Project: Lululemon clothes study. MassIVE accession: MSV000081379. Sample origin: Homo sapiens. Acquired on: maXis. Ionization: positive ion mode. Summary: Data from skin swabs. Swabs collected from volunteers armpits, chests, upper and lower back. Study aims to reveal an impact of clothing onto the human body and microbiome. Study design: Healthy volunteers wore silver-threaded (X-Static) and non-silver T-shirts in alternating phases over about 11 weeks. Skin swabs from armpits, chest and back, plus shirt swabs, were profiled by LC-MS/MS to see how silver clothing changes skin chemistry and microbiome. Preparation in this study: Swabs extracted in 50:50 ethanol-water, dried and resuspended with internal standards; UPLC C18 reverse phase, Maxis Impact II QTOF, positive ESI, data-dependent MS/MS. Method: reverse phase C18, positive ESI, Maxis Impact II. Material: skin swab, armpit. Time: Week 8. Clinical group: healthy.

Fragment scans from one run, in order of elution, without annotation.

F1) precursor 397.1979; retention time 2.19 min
over 50%: 397.198. 20 to 50%: 337.179,229.045,97.101,359.117,204.109,191.083,355.154,198.097,140.142.

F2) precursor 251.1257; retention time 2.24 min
over 50%: 251.125. 5 to 20%: 217.098,143.090,207.093,97.075. up to 5%: 137.059,191.107,244.101,235.100,208.114.

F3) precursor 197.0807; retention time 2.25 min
over 50%: 197.080,181.087,151.040. 20 to 50%: 179.068. 5 to 20%: 124.907,163.077,171.012,113.025,139.079,97.067.

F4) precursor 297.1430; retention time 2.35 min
over 50%: 297.142,237.129. 20 to 50%: 295.129,281.181,232.184,143.012,123.043,232.072,261.128,271.951.

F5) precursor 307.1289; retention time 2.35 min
over 50%: 307.133. 20 to 50%: 139.052,163.044,105.067,123.056,103.043,262.146,289.082,305.101,107.082.

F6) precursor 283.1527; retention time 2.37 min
over 50%: 283.150. 20 to 50%: 204.126,265.117,247.135,162.090,167.084,159.054,207.099,262.101,281.094.

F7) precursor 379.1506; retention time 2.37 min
over 50%: 379.153,139.049,377.172,106.034,361.134,143.107,315.120,343.133,95.090. 20 to 50%: 129.102.

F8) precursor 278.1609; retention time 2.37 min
over 50%: 278.161. 20 to 50%: 132.083,212.168,217.087,109.064,179.066,250.121,113.057. 5 to 20%: 95.065,145.058.

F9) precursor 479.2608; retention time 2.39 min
over 50%: 251.126. 20 to 50%: 252.130. 5 to 20%: 233.113,251.086,267.122,197.125,407.176,261.099,342.158,253.154.

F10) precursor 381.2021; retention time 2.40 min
over 50%: 381.200. 20 to 50%: 321.651,165.141,363.184,140.052. 5 to 20%: 129.104,143.109,268.174,281.147,86.099.

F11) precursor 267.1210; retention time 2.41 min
over 50%: 267.121. 20 to 50%: 249.110. 5 to 20%: 233.071,125.130,185.123,251.117,111.054,242.080,141.084,153.068.

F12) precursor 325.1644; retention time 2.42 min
over 50%: 323.146,209.158,225.144,142.077,306.121,232.102,260.038,115.037,123.118,157.086.

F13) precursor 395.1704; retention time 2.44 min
over 50%: 209.080. 5 to 20%: 139.051,375.171,395.172,151.074,393.242,159.096,261.058,207.099,235.110.

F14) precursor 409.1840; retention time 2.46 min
over 50%: 409.184,278.161. 20 to 50%: 407.213,375.192,209.073,158.020,95.049,141.058,283.147,122.081.

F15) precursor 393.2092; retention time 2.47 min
over 50%: 393.209. up to 5%: 391.194,223.094,359.162,278.166,199.059,320.092,213.157,231.117,86.095.

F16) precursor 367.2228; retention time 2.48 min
over 50%: 367.222. 5 to 20%: 95.086,349.211,139.050,256.118,157.128,295.082,210.020,351.135,144.080.

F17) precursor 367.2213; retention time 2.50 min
over 50%: 367.225,349.138,350.135,331.126,181.124. 20 to 50%: 141.058,193.058,349.215,101.075,111.084.

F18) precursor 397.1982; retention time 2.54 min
over 50%: 397.194,139.051. 20 to 50%: 395.177,138.992,251.174,187.052,132.109,382.285,123.043,207.087.

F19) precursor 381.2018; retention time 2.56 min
over 50%: 381.203. 5 to 20%: 277.128,138.061,218.103,378.688,216.034,363.194,187.107,189.103,125.090.

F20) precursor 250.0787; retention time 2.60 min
over 50%: 232.114,178.097,193.069,185.031,231.166,214.185,101.065,137.099,206.051,227.105.

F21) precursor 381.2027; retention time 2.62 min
over 50%: 381.202. 20 to 50%: 363.192. 5 to 20%: 364.198,139.050,145.058,119.068,261.133,363.152,208.129,309.111.

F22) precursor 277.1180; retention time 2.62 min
over 50%: 231.114,120.080,123.120,202.165,243.175,215.102,143.093. 20 to 50%: 159.086,205.083,166.090.

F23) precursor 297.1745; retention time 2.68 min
over 50%: 297.171. 5 to 20%: 281.135,279.169,280.177,123.038,275.122,123.053,133.070,167.068,183.037.

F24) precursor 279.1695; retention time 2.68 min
over 50%: 115.073,189.078,136.100,172.091,200.074,199.112,120.078,184.073,232.056,163.072.

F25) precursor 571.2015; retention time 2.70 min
over 50%: 181.050. 20 to 50%: 327.179,343.107. 5 to 20%: 325.091,182.056,563.226,311.149,253.112,323.150,325.160.

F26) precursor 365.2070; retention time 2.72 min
over 50%: 365.205. 20 to 50%: 199.143,347.190,321.149,139.053,251.127,348.193,231.114,329.181,363.174.

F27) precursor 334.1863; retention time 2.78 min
over 50%: 334.188. 5 to 20%: 263.151,113.063,183.104,137.061,222.029,251.186,127.038,191.077,266.078.

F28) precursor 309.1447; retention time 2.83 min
over 50%: 309.144. 5 to 20%: 291.134,289.177,139.051,293.154,202.112,172.965. up to 5%: 93.104,175.083,95.086.

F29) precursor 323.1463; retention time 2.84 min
over 50%: 323.148. 20 to 50%: 139.050,195.081,321.130. 5 to 20%: 121.041,134.017,213.088,304.090,305.137,149.092.

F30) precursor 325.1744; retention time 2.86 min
over 50%: 325.173. 20 to 50%: 323.149,139.050,283.158,307.192. 5 to 20%: 286.081,265.134,309.178,205.049,177.083.

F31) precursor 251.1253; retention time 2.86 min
over 50%: 251.125. 5 to 20%: 199.076,205.080,229.060,139.076,205.152,242.102,234.122,112.071,220.093.

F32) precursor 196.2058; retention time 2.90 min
over 50%: 196.206. 5 to 20%: 99.045,177.088,129.072,179.100,131.089,120.087,135.118,179.034,179.143.

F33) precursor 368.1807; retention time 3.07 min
over 50%: 236.140,218.126. 20 to 50%: 366.192. 5 to 20%: 237.139,183.037,345.815,183.102,240.120,209.152,133.099.

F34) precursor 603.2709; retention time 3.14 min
over 50%: 307.151,211.171,255.086,441.153. 20 to 50%: 265.108,185.081,587.261,304.215,390.687,442.160.

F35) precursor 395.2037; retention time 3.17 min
over 50%: 395.206. 20 to 50%: 393.208,393.116,165.090,378.188,177.014,214.089,393.181,223.092,138.091.

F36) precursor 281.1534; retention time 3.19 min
over 50%: 147.075,265.140,81.072,161.099,161.140,188.123,125.098,177.133,199.092,113.063.

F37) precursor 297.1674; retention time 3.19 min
over 50%: 297.164. 20 to 50%: 261.143. 5 to 20%: 281.170,167.108,195.136,127.073,159.051,238.099,279.157,151.064.

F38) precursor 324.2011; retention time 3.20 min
over 50%: 113.061. 20 to 50%: 307.179. 5 to 20%: 287.138,322.191,228.103,121.067,242.117,308.176,165.087,216.072.

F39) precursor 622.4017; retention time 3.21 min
over 50%: 622.400. 20 to 50%: 337.156,103.077,606.377,133.085,365.205,381.194,399.104,341.163,175.112.

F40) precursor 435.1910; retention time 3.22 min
over 50%: 435.191. 20 to 50%: 107.050. 5 to 20%: 139.051,133.063. up to 5%: 134.068,264.090,257.117,121.036,177.065,129.075.

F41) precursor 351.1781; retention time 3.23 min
over 50%: 351.178. 20 to 50%: 349.198,247.058,267.089. 5 to 20%: 298.215,261.144,294.717,333.173,265.083,184.073.

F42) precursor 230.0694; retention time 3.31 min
over 50%: 230.068,167.074,203.111,174.104,212.099,194.128,147.077,183.085,95.082,150.045.

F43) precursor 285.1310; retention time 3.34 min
over 50%: 285.131. 5 to 20%: 232.118,101.063,174.102,235.079,283.151,267.164,121.047,144.062,156.112.

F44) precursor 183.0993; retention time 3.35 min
over 50%: 183.098. 5 to 20%: 159.969,165.097,137.022,99.046,105.066,137.135,181.038,81.058,107.952.

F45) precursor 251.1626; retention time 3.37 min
over 50%: 251.162. 5 to 20%: 207.105,242.100,220.158,198.136,147.113,109.101,123.038,221.113,191.115.

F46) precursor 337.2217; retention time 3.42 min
over 50%: 103.075,176.079,335.186,283.141,300.150,104.080,133.081,173.112,193.114,164.081.

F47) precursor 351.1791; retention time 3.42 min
over 50%: 235.095. 20 to 50%: 337.218,147.106,251.127,293.137,277.105,333.216,183.142. 5 to 20%: 156.081,138.068.

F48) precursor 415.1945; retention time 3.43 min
over 50%: 415.194. 5 to 20%: 393.103,378.271,125.094,95.040,107.084,163.034,147.111,226.147,179.084.

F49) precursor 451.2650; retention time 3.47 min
over 50%: 451.267,173.081,217.108,433.206. 20 to 50%: 449.250,109.063,390.188,155.069,235.119,218.106.

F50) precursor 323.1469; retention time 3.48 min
over 50%: 323.148. 20 to 50%: 113.097. 5 to 20%: 275.175,321.170,143.107,198.032,265.036,176.088,306.213,261.147.

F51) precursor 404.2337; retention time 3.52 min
over 50%: 404.233. 20 to 50%: 361.184,203.126,367.239. 5 to 20%: 267.167,181.049,389.194,180.078,191.080,147.116.

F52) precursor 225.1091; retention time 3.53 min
over 50%: 225.109. 20 to 50%: 209.153,207.107,99.039,167.118. 5 to 20%: 177.089,151.113,184.130,113.055,127.078.

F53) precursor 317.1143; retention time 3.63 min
over 50%: 317.116. 20 to 50%: 107.050,182.997,304.114,251.058,286.128,315.177,149.057,311.824,133.056.

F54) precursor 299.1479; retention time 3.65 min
over 50%: 299.148. 20 to 50%: 281.155,254.121,297.151,211.076,155.101,212.086,186.113,96.079. 5 to 20%: 107.051.

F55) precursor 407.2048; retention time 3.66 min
over 50%: 407.202,405.241,391.186,251.124. 20 to 50%: 405.189,252.125,345.143,275.127,265.141,363.155.

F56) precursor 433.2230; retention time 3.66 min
over 50%: 293.214,157.063,139.046,188.118,209.123,307.169. 20 to 50%: 161.087,429.889,399.207,213.116.

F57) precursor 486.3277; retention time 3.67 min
over 50%: 486.327. 20 to 50%: 103.075. 5 to 20%: 243.100,147.103,228.127,129.094,117.088,429.273,149.049. up to 5%: 139.043.

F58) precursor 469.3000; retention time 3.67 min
over 50%: 467.265,469.298,227.128,103.076. 20 to 50%: 451.258,173.113,89.060,147.101,153.135,249.108.

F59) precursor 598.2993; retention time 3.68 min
over 50%: 184.072,598.298. 5 to 20%: 596.351,185.080,478.348,577.297,369.221,493.327,553.130,185.139.

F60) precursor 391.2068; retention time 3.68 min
over 50%: 391.211. 20 to 50%: 389.162,389.247,389.286. 5 to 20%: 372.232,132.106,215.069,300.092,373.195,143.101.

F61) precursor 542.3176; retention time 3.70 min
over 50%: 542.313. 20 to 50%: 103.075,449.272,252.135,177.110,540.325,300.006,209.119,212.110,236.082.

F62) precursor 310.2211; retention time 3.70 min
over 50%: 308.219. 20 to 50%: 290.210,291.212,165.126,139.117,293.217,85.065. 5 to 20%: 211.076,293.169,179.042.

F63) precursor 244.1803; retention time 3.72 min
over 50%: 244.181. 20 to 50%: 174.105,189.117,197.081,86.007. 5 to 20%: 167.104,154.038,201.088,137.059,202.196.

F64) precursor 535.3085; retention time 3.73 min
over 50%: 535.310. up to 5%: 493.262,207.044,285.102,177.099,167.071,201.113,237.159,148.106,513.142.

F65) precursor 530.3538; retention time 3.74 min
over 50%: 530.356. 20 to 50%: 103.076. 5 to 20%: 209.085,173.136,104.081,254.102,191.129,149.135,485.282,330.124.

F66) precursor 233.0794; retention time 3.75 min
over 50%: 215.128,197.120,217.108,187.050,215.078,190.093,151.073,155.072. 20 to 50%: 221.098,181.003.

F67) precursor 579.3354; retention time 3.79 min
over 50%: 579.335. 5 to 20%: 577.305,321.179,576.385,577.258,576.327. up to 5%: 433.247,184.070,337.247,537.291.

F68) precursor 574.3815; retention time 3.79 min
over 50%: 574.380. 5 to 20%: 232.181,232.120,343.127,229.141,169.118,128.072,528.318,213.123,215.142.

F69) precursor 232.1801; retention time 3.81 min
over 50%: 232.181. 5 to 20%: 215.079,205.060,163.102,187.049,172.081,159.079,202.062. up to 5%: 205.166,215.140.

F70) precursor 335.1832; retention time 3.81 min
over 50%: 335.183. 5 to 20%: 328.159,226.098,271.136,290.085,139.053,159.124,276.193,250.153,155.065.

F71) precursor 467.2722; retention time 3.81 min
over 50%: 467.273. 20 to 50%: 465.257. 5 to 20%: 139.053,465.208,449.258,167.104,251.121,449.182,349.174,307.148.

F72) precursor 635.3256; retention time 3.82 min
over 50%: 635.328,633.353. 20 to 50%: 192.077,421.191,571.513,89.060,259.167,335.180,555.197,152.084.

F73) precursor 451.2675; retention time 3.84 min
over 50%: 451.270,449.257. 20 to 50%: 335.183,449.217,171.103. 5 to 20%: 231.123,245.140,109.100,431.227,246.143.

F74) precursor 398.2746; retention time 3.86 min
over 50%: 398.276. 20 to 50%: 103.075. 5 to 20%: 147.102,235.157,239.087,343.261,104.073,191.129,213.112,223.125.

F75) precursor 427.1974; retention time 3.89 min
over 50%: 427.194. 20 to 50%: 425.253. 5 to 20%: 425.214,393.257,213.080,115.114,137.094,219.071,209.156,248.056.

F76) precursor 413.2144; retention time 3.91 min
over 50%: 413.215. 5 to 20%: 211.092,251.165,212.139,411.272,395.241,375.687,411.201,104.104,245.134.

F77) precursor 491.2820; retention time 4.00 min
over 50%: 491.283. 5 to 20%: 489.245,261.114,227.128,475.251,489.299,279.104,277.124,153.093,318.185.

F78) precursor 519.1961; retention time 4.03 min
over 50%: 519.194. 20 to 50%: 261.106,463.272,463.283,277.145,281.136,483.270. 5 to 20%: 214.122,379.142,450.228.

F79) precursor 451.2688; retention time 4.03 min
over 50%: 451.268. 5 to 20%: 335.185,431.263,449.226,413.251,449.262,336.186,393.220,407.708,213.053.

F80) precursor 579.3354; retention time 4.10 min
over 50%: 579.337. 5 to 20%: 577.302,559.305,561.782,213.128,577.354,279.051,433.210,495.275,184.061.

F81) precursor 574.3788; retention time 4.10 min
over 50%: 337.198. 20 to 50%: 574.381,432.278,261.106,571.362,133.101,181.067,333.174,210.107,339.179.

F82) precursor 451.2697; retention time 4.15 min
over 50%: 451.266. 20 to 50%: 449.250. 5 to 20%: 433.211,449.212,239.090,263.083,434.257,207.096,287.088,311.679.

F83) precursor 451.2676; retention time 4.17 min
over 50%: 451.268. 20 to 50%: 449.249. 5 to 20%: 449.303,235.095,132.033,433.253,251.091,433.215,391.222,155.074.

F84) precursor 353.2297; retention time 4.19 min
over 50%: 353.226. 5 to 20%: 229.060,191.140,161.097,342.689,293.211,196.100,85.049,226.970,270.157.

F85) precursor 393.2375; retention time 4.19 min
over 50%: 393.238. 20 to 50%: 139.051. 5 to 20%: 121.040,377.265,127.118,373.220,357.213,232.063,238.081,355.214.

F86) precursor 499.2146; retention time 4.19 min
over 50%: 497.260,184.078,387.125,127.079,209.161. 20 to 50%: 479.271,210.107,480.350,135.085,137.061.

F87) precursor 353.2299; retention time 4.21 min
over 50%: 353.230. 20 to 50%: 351.211,199.110,336.186,225.156,232.175,217.119,303.167,307.202,99.037.

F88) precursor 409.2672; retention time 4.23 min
over 50%: 409.269. 5 to 20%: 373.234,391.248,123.054,291.161,407.248,305.174,99.048,153.090,211.160.

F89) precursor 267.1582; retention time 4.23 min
over 50%: 267.155. 5 to 20%: 143.107,207.133,95.053,214.168,237.123,93.068,251.164,123.120,193.122.

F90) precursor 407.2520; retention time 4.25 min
over 50%: 407.251. 20 to 50%: 139.049. 5 to 20%: 111.082,405.219,276.144,371.243,141.062,212.228,245.113,140.054.

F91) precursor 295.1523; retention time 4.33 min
over 50%: 295.153. 20 to 50%: 287.125,233.198,133.101,276.130,123.043,192.138,235.128,183.099,97.091.

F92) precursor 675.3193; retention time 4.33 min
over 50%: 675.319. 5 to 20%: 269.146,541.250,232.102,320.188,336.162,672.389,405.202,187.103,375.231.

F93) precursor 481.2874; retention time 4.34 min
over 50%: 481.286. 20 to 50%: 479.264,407.216,139.050. 5 to 20%: 479.225,224.209,274.158,311.081,231.053,351.175.

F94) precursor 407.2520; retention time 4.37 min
over 50%: 407.255. 20 to 50%: 139.051,405.228,307.153,371.276,392.247. 5 to 20%: 115.039,277.207,363.263,156.039.

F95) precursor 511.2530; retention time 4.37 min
over 50%: 511.252. 20 to 50%: 509.271. 5 to 20%: 509.305,267.119,261.153,323.147,256.192,152.069,288.172,167.071.

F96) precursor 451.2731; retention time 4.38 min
over 50%: 451.269,449.255. 20 to 50%: 139.051,265.143,217.101,441.753,416.232,449.206. 5 to 20%: 249.083,125.097.

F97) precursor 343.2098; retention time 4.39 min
over 50%: 343.211. 20 to 50%: 99.042,209.133,323.216,309.203. 5 to 20%: 307.189,226.144,334.139,279.117,341.194.

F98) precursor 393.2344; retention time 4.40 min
over 50%: 393.232. 20 to 50%: 233.114,391.213,373.242,330.118,304.166,184.087,391.227. 5 to 20%: 185.142,356.217.

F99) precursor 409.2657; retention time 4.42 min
over 50%: 407.251,409.267. 20 to 50%: 139.053,167.105,407.213. 5 to 20%: 226.098,227.165,362.196,177.098,182.096.

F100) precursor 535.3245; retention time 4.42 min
over 50%: 535.327,533.297. 20 to 50%: 219.104,163.113,423.193,475.263,335.180,377.140,231.121,247.132.

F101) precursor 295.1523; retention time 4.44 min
over 50%: 295.152. 5 to 20%: 133.067,125.086,177.083,195.037,167.110,177.160,192.144,279.224,153.034.

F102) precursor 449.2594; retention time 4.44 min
over 50%: 139.051,447.240,153.090,395.211,240.187. 20 to 50%: 134.103,165.131,99.077,431.174,191.080.

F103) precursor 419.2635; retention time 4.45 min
over 50%: 401.240,175.133,383.245,319.202,217.087,125.095,219.085,301.100,357.124,401.116.

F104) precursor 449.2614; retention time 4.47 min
over 50%: 449.261. 5 to 20%: 139.049,447.232,431.762,447.282,432.256,101.094,130.170,403.237,239.092.

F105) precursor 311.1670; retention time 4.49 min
over 50%: 311.165. 20 to 50%: 294.209,183.095,293.211. 5 to 20%: 211.170,135.117,293.170,195.143,118.034,165.094.

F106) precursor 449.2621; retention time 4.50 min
over 50%: 449.261. 20 to 50%: 245.136,351.224. 5 to 20%: 429.258,189.110,291.202,125.100,203.125,447.242,333.098.

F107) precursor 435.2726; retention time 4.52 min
over 50%: 435.271. 5 to 20%: 433.263,139.049,399.243,419.234,417.259,207.142,101.063,249.146,433.224.

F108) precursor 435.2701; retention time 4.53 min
over 50%: 435.272. 5 to 20%: 433.258,433.217,307.164,249.111,419.227,211.203,234.122,291.200,325.686.

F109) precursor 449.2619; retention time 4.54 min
over 50%: 449.256,447.238,133.066. 20 to 50%: 215.128,112.085,335.148,433.298,297.135,110.077,145.046.

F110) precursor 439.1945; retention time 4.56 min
over 50%: 439.194. 5 to 20%: 437.298,437.264,393.230. up to 5%: 228.103,94.029,93.073,419.301,437.256,173.091.

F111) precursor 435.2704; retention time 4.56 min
over 50%: 435.269. 20 to 50%: 417.219,433.251. 5 to 20%: 399.241,171.106,249.146,211.093,227.123,421.106,122.044.

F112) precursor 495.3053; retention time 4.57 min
over 50%: 495.302. 20 to 50%: 477.288,493.275. 5 to 20%: 178.081,189.114,99.089,241.123,93.070,290.188,175.114.

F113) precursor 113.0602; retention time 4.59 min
over 50%: 113.060. 20 to 50%: 113.095.

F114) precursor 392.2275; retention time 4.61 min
over 50%: 113.059. 20 to 50%: 392.227. 5 to 20%: 114.063. up to 5%: 375.196,386.877,281.153,231.141,245.139,113.120,201.149.

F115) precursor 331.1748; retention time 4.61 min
over 50%: 113.059. 5 to 20%: 285.164,240.229,87.109,135.170,297.221,312.928,207.052,137.089,149.112.

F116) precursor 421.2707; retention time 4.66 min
over 50%: 421.267,419.240. 20 to 50%: 139.050. 5 to 20%: 155.098,419.714,175.144,185.050,419.163,175.107,404.257.

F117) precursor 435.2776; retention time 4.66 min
over 50%: 435.275. 5 to 20%: 433.259,227.125,139.048,120.083,265.202,191.160,221.081,237.164,109.099.

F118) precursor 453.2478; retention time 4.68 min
over 50%: 453.245. 20 to 50%: 451.291,451.223,177.057,209.084,296.144,217.098,335.191,186.080,433.260.
